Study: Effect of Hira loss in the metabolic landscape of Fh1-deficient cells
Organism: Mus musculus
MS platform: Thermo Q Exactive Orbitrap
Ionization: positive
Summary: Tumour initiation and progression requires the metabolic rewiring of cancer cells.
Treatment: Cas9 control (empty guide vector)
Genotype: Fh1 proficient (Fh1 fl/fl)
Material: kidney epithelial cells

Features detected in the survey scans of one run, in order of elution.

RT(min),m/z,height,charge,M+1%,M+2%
9.56,288.143,3.8e5,-,-,-
9.56,198.124,3.7e5,-,-,-
9.56,89.071,3.7e5,-,-,-
9.56,183.078,3.3e5,-,-,-
9.56,129.102,3.3e5,-,-,-
9.56,156.085,3.1e5,-,-,-
9.56,156.138,3.1e5,-,-,-
9.56,172.097,3.1e5,-,-,-
9.56,461.138,2.8e5,-,-,-
9.56,135.101,2.7e5,-,-,-
9.56,122.081,2.5e5,-,-,-
9.56,162.043,2.5e5,-,-,-
9.56,374.062,2.4e5,-,-,-
9.58,146.980,1.4e6,-,-,-
9.58,187.107,1.2e6,-,-,-
9.58,190.107,8.6e5,-,-,-
9.58,276.195,7.2e5,-,-,-
9.58,212.078,6.8e5,-,-,-
9.58,313.175,5.7e5,-,-,-
9.58,170.092,5.2e5,-,-,-
9.58,141.113,5.0e5,-,-,-
9.58,346.031,4.4e5,-,-,-
9.58,125.090,3.9e5,-,-,-
9.58,244.118,3.6e5,-,-,-
9.58,217.107,3.2e5,-,-,-
9.58,309.129,3.1e5,-,-,-
9.58,297.159,2.9e5,-,-,-
9.58,147.168,2.7e5,-,-,-
9.58,212.014,2.7e5,-,-,-
9.58,200.173,2.4e5,-,-,-
9.60,146.092,8.5e5,-,-,-
9.60,139.050,4.6e5,-,-,-
9.60,166.086,4.5e5,-,-,-
9.60,231.097,3.4e5,-,-,-
9.60,177.054,3.1e5,-,-,-
9.60,230.140,2.7e5,-,-,-
9.62,656.251,1.4e6,1,28,-
9.62,130.043,1.3e6,-,-,-
9.62,251.000,1.1e6,-,-,-
9.62,323.174,9.7e5,-,-,-
9.62,117.091,3.0e5,-,-,-
9.62,101.060,2.9e5,-,-,-
9.62,537.166,2.8e5,-,-,-
9.63,111.055,7.0e5,-,-,-
9.63,157.170,6.5e5,-,-,-
9.63,634.269,4.6e5,-,-,-
9.63,221.138,3.7e5,-,-,-
9.63,405.209,3.6e5,-,-,-
9.65,364.702,4.2e5,-,-,-
9.65,283.122,2.4e5,-,-,-
9.67,79.021,2.6e6,-,-,-
9.67,147.067,2.2e6,-,-,-
9.67,339.620,4.6e5,-,-,-
9.69,152.032,9.2e5,-,-,-
9.71,147.055,1.5e6,-,-,-
9.71,147.065,1.3e6,-,-,-
9.71,293.145,1.2e6,-,-,-
9.71,130.033,9.8e5,-,-,-
9.71,130.040,8.9e5,-,-,-
9.71,147.029,8.5e5,-,-,-
9.71,147.090,7.4e5,-,-,-
9.71,89.540,2.7e5,-,-,-
9.73,172.073,3.1e5,-,-,-
9.73,85.028,2.5e5,-,-,-
9.73,402.128,2.3e5,-,-,-
9.75,151.048,1.1e6,-,-,-
9.75,85.052,6.3e5,-,-,-
9.75,75.031,3.2e5,-,-,-
9.77,185.032,7.1e5,-,-,-
9.77,112.039,2.6e5,-,-,-
9.79,340.153,1.5e6,-,-,-
9.79,130.059,8.3e5,-,-,-
9.79,406.202,7.3e5,-,-,-
9.81,147.088,1.4e6,-,-,-
9.81,130.065,6.9e5,-,-,-
9.83,405.171,5.0e5,-,-,-
9.83,402.143,4.9e5,-,-,-
9.83,148.060,4.5e5,-,-,-
9.85,380.146,7.5e5,-,-,-
9.85,147.093,7.0e5,-,-,-
9.85,305.251,6.6e5,-,-,-
9.85,87.055,5.4e5,-,-,-
9.85,316.126,5.1e5,-,-,-
9.85,315.127,4.2e5,-,-,-
9.87,576.192,1.7e6,1,34,-
9.87,365.105,7.3e5,-,-,-
9.87,360.149,6.5e5,-,-,-
9.87,225.134,5.1e5,-,-,-
9.87,136.087,4.6e5,-,-,-
9.87,109.076,4.4e5,-,-,-
9.87,147.058,3.4e5,-,-,-
9.87,235.154,2.6e5,-,-,-
9.87,116.034,2.5e5,-,-,-
9.88,251.185,9.7e5,-,-,-
9.88,343.164,4.7e5,-,-,-
9.88,205.143,4.3e5,-,-,-
9.90,74.096,1.6e6,-,-,-
9.90,190.118,7.3e5,-,-,-
9.90,81.045,7.2e5,-,-,-
9.90,98.984,5.8e5,-,-,-
9.90,416.055,5.6e5,-,-,-
9.90,80.049,5.1e5,-,-,-
9.90,191.040,3.4e5,-,-,-
9.92,90.057,6.6e5,-,-,-
9.92,113.090,5.9e5,-,-,-
9.92,418.052,5.1e5,-,-,-
9.92,212.073,5.0e5,-,-,-
9.92,212.117,4.2e5,-,-,-
9.92,131.081,4.2e5,-,-,-
9.92,312.158,3.3e5,-,-,-
9.92,130.159,2.8e5,-,-,-
9.92,402.128,2.8e5,-,-,-
9.94,72.045,5.3e5,-,-,-
9.94,146.081,3.9e5,-,-,-
9.94,221.138,2.7e5,-,-,-
9.94,475.704,2.5e5,-,-,-
9.94,180.086,2.5e5,-,-,-
9.96,472.264,5.5e5,-,-,-
9.96,332.185,4.5e5,-,-,-
9.96,224.185,2.9e5,-,-,-
9.96,165.102,2.9e5,-,-,-
9.98,128.070,7.8e5,-,-,-
9.98,248.035,5.5e5,-,-,-
9.98,587.247,3.9e5,-,-,-
9.98,173.092,3.8e5,-,-,-
9.98,168.044,3.2e5,-,-,-
9.98,486.280,3.1e5,-,-,-
9.98,133.074,2.5e5,-,-,-
9.98,261.159,2.4e5,-,-,-
10.00,88.076,1.9e6,-,-,-
10.00,349.117,1.2e6,-,-,-
10.00,246.181,6.7e5,-,-,-
10.00,141.113,5.0e5,-,-,-
10.00,178.058,4.0e5,-,-,-
10.00,100.112,3.8e5,-,-,-
10.00,99.055,3.3e5,-,-,-
10.00,297.159,3.0e5,-,-,-
10.00,172.096,2.5e5,-,-,-
10.00,158.165,2.2e5,-,-,-
10.02,810.131,7.5e5,1,17,-
10.02,171.061,5.7e5,-,-,-
10.02,100.076,5.1e5,-,-,-
10.02,193.133,3.7e5,-,-,-
10.02,309.128,2.8e5,-,-,-
10.04,76.039,2.2e6,-,-,-
10.04,313.175,5.7e5,-,-,-
10.04,331.201,2.6e5,-,-,-
10.04,232.117,2.5e5,-,-,-
10.04,167.081,2.4e5,-,-,-
10.04,170.081,2.4e5,-,-,-
10.04,205.037,2.4e5,-,-,-
10.04,188.092,2.3e5,-,-,-
10.04,389.103,2.2e5,-,-,-
10.06,305.251,5.1e5,-,-,-
10.06,126.055,4.2e5,-,-,-
10.06,156.138,3.5e5,-,-,-
10.06,286.201,3.3e5,-,-,-
10.06,664.115,3.3e5,-,-,-
10.06,313.114,2.5e5,-,-,-
10.08,329.173,2.5e6,1,18,-
10.08,158.154,4.2e5,-,-,-
10.08,151.096,3.9e5,-,-,-
10.10,339.620,6.2e5,-,-,-
10.10,325.126,4.8e5,-,-,-
10.10,867.337,2.8e5,-,-,-
10.12,381.144,2.5e6,1,13,-
10.12,235.634,2.1e6,-,-,-
10.12,157.074,1.5e6,-,-,-
10.12,207.124,1.2e6,-,-,-
10.12,251.069,1.2e6,-,-,-
10.12,149.023,9.8e5,-,-,-
10.12,401.247,5.6e5,-,-,-
10.12,426.180,5.5e5,-,-,-
10.12,98.984,5.4e5,-,-,-
10.12,129.138,5.4e5,-,-,-
10.12,550.708,5.3e5,2,65,-
10.12,170.092,4.5e5,-,-,-
10.12,144.065,4.1e5,-,-,-
10.12,231.123,3.9e5,-,-,-
10.12,252.048,3.8e5,-,-,-
10.12,425.189,3.7e5,-,-,-
10.12,190.957,3.5e5,-,-,-
10.12,445.665,3.5e5,-,-,-
10.12,169.097,3.5e5,-,-,-
10.12,245.149,3.5e5,-,-,-
10.12,271.143,3.4e5,-,-,-
10.12,180.102,3.2e5,-,-,-
10.12,185.092,3.1e5,-,-,-
10.12,230.140,3.0e5,-,-,-
10.12,139.015,2.9e5,-,-,-
10.12,458.249,2.9e5,-,-,-
10.12,275.258,2.8e5,-,-,-
10.14,117.066,1.3e6,-,-,-
10.14,461.138,1.0e6,-,-,-
10.14,236.073,8.5e5,-,-,-
10.14,405.172,7.7e5,-,-,-
10.14,217.107,4.4e5,-,-,-
10.14,357.252,4.3e5,-,-,-
10.14,447.690,3.8e5,-,-,-
10.14,168.113,3.6e5,-,-,-
